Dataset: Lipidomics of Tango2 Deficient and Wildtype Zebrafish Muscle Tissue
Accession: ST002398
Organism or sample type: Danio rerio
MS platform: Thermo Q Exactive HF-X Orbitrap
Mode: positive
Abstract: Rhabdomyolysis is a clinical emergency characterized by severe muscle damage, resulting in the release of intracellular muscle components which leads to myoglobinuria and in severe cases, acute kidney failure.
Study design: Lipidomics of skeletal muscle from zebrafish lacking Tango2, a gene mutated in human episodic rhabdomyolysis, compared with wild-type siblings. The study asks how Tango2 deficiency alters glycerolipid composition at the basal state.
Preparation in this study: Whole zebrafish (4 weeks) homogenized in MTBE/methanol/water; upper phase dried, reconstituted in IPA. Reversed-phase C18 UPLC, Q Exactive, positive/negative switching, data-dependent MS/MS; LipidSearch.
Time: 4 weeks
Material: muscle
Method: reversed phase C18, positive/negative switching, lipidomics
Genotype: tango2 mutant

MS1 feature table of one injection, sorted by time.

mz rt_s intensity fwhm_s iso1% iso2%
225.1638 393 4.0e6 12 - -
419.2943 393 4.0e6 11 - -
472.3328 393 3.7e6 12 - -
223.1481 393 3.6e6 12 23 -
374.2600 393 3.4e6 11 - -
307.2055 393 3.4e6 12 23 -
205.1012 393 3.4e6 11 - -
277.1951 393 3.4e6 11 - -
251.1794 393 3.4e6 10 - -
218.8632 393 3.3e6 12 - -
206.1090 393 3.2e6 12 25 -
261.1638 393 3.1e6 11 - -
229.1587 393 3.0e6 11 - -
255.1742 393 2.9e6 14 - -
219.1167 393 2.9e6 10 - -
375.2681 393 2.8e6 12 34 -
235.1481 393 2.8e6 11 - -
289.1949 393 2.7e6 12 - -
485.3412 395 1.7e7 12 40 8
207.1168 395 5.4e6 11 15 -
257.1899 395 4.3e6 12 30 -
455.3310 395 4.1e6 12 33 -
373.2524 395 4.0e6 12 - -
218.8665 395 3.5e6 11 - -
293.1898 395 3.4e6 12 - -
275.1794 395 2.9e6 11 - -
215.0855 395 2.7e6 11 - -
904.6934 396 6.7e6 12 52 18
1039.3667 398 1.1e7 11 67 28
973.3948 398 2.8e6 11 68 26
1055.3420 399 5.5e6 8 63 32
748.4910 400 2.4e7 11 45 12
340.3208 400 9.2e6 10 26 -
860.6670 400 6.2e6 12 42 12
1017.3842 400 4.5e6 14 85 35
283.2630 400 4.1e6 10 21 -
1090.4365 400 3.1e6 11 85 30
1076.4382 402 3.1e6 10 63 24
669.5811 402 3.0e6 11 53 -
368.4251 405 6.0e7 13 29 4
816.6408 405 4.4e6 11 49 15
774.5072 409 3.8e7 13 49 14
772.6147 410 3.4e6 13 48 -
551.3910 413 4.3e6 12 32 -
511.3990 413 3.9e6 19 31 -
762.5073 416 3.2e6 12 48 13
728.5886 416 3.0e6 12 44 13
1246.5328 418 7.9e6 12 87 39
838.5591 422 3.5e6 28 46 -
510.4524 422 3.5e6 10 43 -
826.5961 422 3.3e6 14 53 -
750.5074 423 2.9e7 12 47 12
327.2531 425 1.2e7 10 21 3
484.4364 425 6.1e6 12 34 -
493.3503 425 4.9e6 10 30 -
488.3949 425 4.1e6 10 27 -
852.6118 428 6.6e6 13 58 17
441.2978 431 2.7e6 33 - -
822.5054 432 2.7e6 11 50 -
724.4916 436 9.6e6 15 42 -
889.4988 438 7.0e6 11 63 -
784.5244 438 5.2e6 8 - -
873.5259 438 3.0e6 10 44 -
798.5642 438 2.9e6 17 - -
489.4285 438 2.9e6 10 29 -
721.4865 439 1.1e7 10 45 -
385.2737 440 5.2e7 10 27 4
683.5971 440 2.5e7 8 48 13
823.6045 440 2.0e7 10 43 12
665.5895 440 1.9e7 10 54 10
867.5172 440 1.6e7 10 51 17
884.5443 440 1.5e7 8 51 16
788.5220 440 8.5e6 18 50 -
816.6037 440 7.9e6 8 51 16
716.5303 440 6.9e6 10 39 -
736.6454 440 6.2e6 8 64 23
681.4935 440 4.5e6 10 44 -
511.3992 440 4.0e6 11 32 -
849.5059 440 3.8e6 8 - -
886.6175 440 3.6e6 9 63 -
810.5643 442 4.2e6 9 53 -
397.2224 442 3.1e6 9 - -
681.6838 443 4.7e7 10 49 13
240.2321 443 1.2e7 14 20 -
254.2477 443 1.1e7 11 18 -
226.2165 443 7.3e6 11 - -
212.2009 443 6.1e6 11 19 -
360.3235 444 4.7e7 8 23 -
303.3045 444 3.7e7 11 24 5
343.3488 444 3.4e7 10 - -
282.2791 444 1.6e7 11 18 -
798.5041 444 1.5e7 11 47 -
268.2634 444 1.4e7 11 25 -
1552.0387 444 1.2e7 7 97 49
296.2946 444 1.1e7 11 26 -
782.5312 444 5.7e6 11 61 -
680.6839 444 3.6e6 10 - -
547.3935 446 2.0e7 11 47 10
203.1431 446 1.3e7 11 17 -
312.3260 446 9.2e6 11 28 -
708.4960 446 9.2e6 10 38 -
603.3605 446 5.2e6 12 53 -
427.2995 446 5.2e6 8 27 -
218.8634 446 5.2e6 10 - -
296.3312 446 4.5e6 11 - -
413.2840 446 4.4e6 10 43 -
269.1901 446 3.9e6 10 - -
320.3312 446 3.5e6 10 - -
624.4478 446 2.9e6 8 - -
587.3859 447 4.3e7 9 45 10
363.2681 447 3.7e7 11 31 6
564.3963 447 2.6e7 21 - -
571.4122 447 2.1e7 12 40 10
473.3412 447 1.2e7 11 36 -
485.3411 447 5.8e6 11 38 -
459.3253 447 5.6e6 11 38 -
361.2522 447 5.6e6 11 33 -
1246.5336 447 5.3e6 11 98 -
606.4492 447 5.0e6 10 40 -
349.2523 447 4.2e6 11 25 -
283.2054 447 3.9e6 11 - -
385.3767 447 3.9e6 11 - -
580.4342 447 3.4e6 10 38 -
211.1480 447 3.3e6 11 - -
431.3885 447 3.0e6 10 - -
215.1430 447 2.9e6 12 - -
335.2364 447 2.9e6 9 - -
209.1324 447 2.8e6 11 - -
595.4719 448 1.8e7 11 45 10
625.4095 448 4.3e6 8 49 -
758.4759 448 3.5e6 10 - -
1608.8138 450 4.0e6 8 112 70
764.5225 451 3.6e7 8 46 12
645.4880 451 6.7e6 12 48 -
700.4907 451 3.7e6 22 - -
621.4878 451 2.6e6 10 - -
997.3725 452 6.0e6 15 61 31
981.3985 452 5.6e6 15 69 26
751.6196 452 3.7e6 8 42 -
1293.4568 452 3.0e6 14 102 47
365.3050 454 5.4e6 7 24 -
784.5262 454 4.7e6 8 52 -
568.4283 454 3.1e6 11 - -
327.2529 457 3.9e6 11 23 -
848.5205 458 1.2e7 11 55 -
623.3862 458 7.2e6 8 46 -
832.5469 458 4.7e6 10 47 -
812.5195 458 4.4e6 7 53 -
734.4758 461 1.3e7 8 46 11
498.4518 461 9.1e6 8 30 -
593.4572 461 8.0e6 10 44 -
547.5206 462 5.5e6 10 35 11
838.5388 462 3.9e6 10 58 -
651.3815 463 3.2e6 10 50 -
460.4360 463 3.1e6 14 39 -
806.5325 465 2.8e7 8 56 -
854.4968 465 5.6e6 18 54 19
1500.6258 465 4.4e6 11 103 71
814.5380 466 2.8e7 10 55 13
892.5835 466 4.2e6 7 64 -
808.5460 468 2.5e7 10 51 92
738.5065 468 1.1e7 30 49 -
876.5564 468 6.8e6 10 67 24
765.4465 468 4.9e6 10 44 -
671.5030 468 4.7e6 10 55 -
226.1356 468 4.0e6 431 - -
1604.0707 469 1.6e7 7 103 55
840.4943 469 1.4e7 8 58 19
621.4877 470 1.3e7 11 45 12
700.4910 470 5.4e6 12 50 -
643.4723 472 1.1e7 10 41 -
852.6121 472 5.5e6 10 62 -
726.5068 473 5.9e7 10 44 11
784.4912 473 2.3e7 10 47 18
714.5067 473 1.1e7 12 43 -
822.5641 473 5.2e6 20 - -
824.5774 473 4.6e6 12 44 -
666.6012 473 4.4e6 48 - -
844.5492 473 4.0e6 11 50 -
335.2578 474 4.4e6 8 - -
579.4025 474 3.8e6 7 43 -
1499.4120 474 3.4e6 194 116 -
1277.3553 474 3.0e6 163 - -
1057.2970 476 5.8e6 485 - -
758.5329 476 2.7e6 14 - -
784.5459 477 2.3e7 11 53 -
1580.0685 477 1.1e7 7 89 50
741.4481 477 7.8e6 8 54 -
774.5046 477 7.4e6 16 62 -
616.4591 477 4.9e6 8 - -
864.5512 477 4.6e6 7 - -
816.4955 479 2.1e7 8 57 25
1530.0551 479 1.3e7 8 114 57
1604.0700 479 6.5e6 7 98 -
1654.0848 479 4.0e6 8 70 -
385.2736 479 3.7e6 15 40 -
1563.0817 479 3.1e6 6 - -
1578.0509 479 3.0e6 6 - -
848.5801 479 2.7e6 19 - -
387.2893 479 2.7e6 8 - -
